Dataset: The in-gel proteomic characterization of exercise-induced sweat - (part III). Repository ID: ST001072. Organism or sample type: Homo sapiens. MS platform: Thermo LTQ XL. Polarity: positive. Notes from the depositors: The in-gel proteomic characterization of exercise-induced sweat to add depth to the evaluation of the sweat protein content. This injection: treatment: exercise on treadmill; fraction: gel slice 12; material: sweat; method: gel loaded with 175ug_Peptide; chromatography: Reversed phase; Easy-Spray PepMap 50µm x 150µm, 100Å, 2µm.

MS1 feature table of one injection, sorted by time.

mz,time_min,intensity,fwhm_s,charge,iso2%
777.389,35.32,1.1e5,28,1,-
897.912,35.32,7.0e4,28,2,-
890.474,35.32,5.0e4,28,1,-
690.358,35.32,3.2e4,28,-,-
1003.558,35.32,3.1e4,28,1,-
792.265,35.32,1.9e4,28,-,-
447.256,35.32,1.9e4,28,-,-
905.350,35.32,1.7e4,37,-,-
807.402,35.32,1.2e4,37,-,-
1018.435,35.32,1.0e4,28,-,-
411.996,35.32,6.5e3,265,-,-
985.522,35.63,6.9e3,37,-,-
1423.059,35.63,6.8e3,56,-,-
1360.080,35.63,6.4e3,74,-,-
1172.499,35.78,1.9e5,28,-,-
841.396,35.78,9.4e4,28,1,-
784.374,35.78,3.0e4,28,-,-
523.033,35.78,1.6e4,84,-,-
545.015,35.93,6.4e4,103,1,20
1439.687,35.93,1.9e4,37,-,-
1067.503,35.93,9.4e3,28,-,-
569.329,35.93,9.2e3,37,-,-
1731.900,35.93,8.0e3,47,-,-
560.981,35.93,7.7e3,93,-,-
906.493,36.25,1.4e4,56,-,-
1144.449,36.40,1.4e4,28,-,-
1120.564,36.55,1.8e5,37,1,15
991.522,36.55,1.7e5,37,1,16
1548.731,36.55,1.1e5,47,-,-
1420.672,36.55,1.0e5,28,1,-
848.905,36.55,9.7e4,37,-,-
1177.586,36.55,6.6e4,37,1,23
1291.630,36.55,6.1e4,37,1,-
710.839,36.55,4.1e4,56,-,-
775.370,36.55,3.3e4,56,-,-
429.173,36.55,2.1e4,37,-,-
834.405,36.55,1.4e4,47,-,-
719.353,36.55,1.1e4,94,-,-
705.285,36.55,1.0e4,47,-,-
766.355,36.55,1.0e4,38,-,-
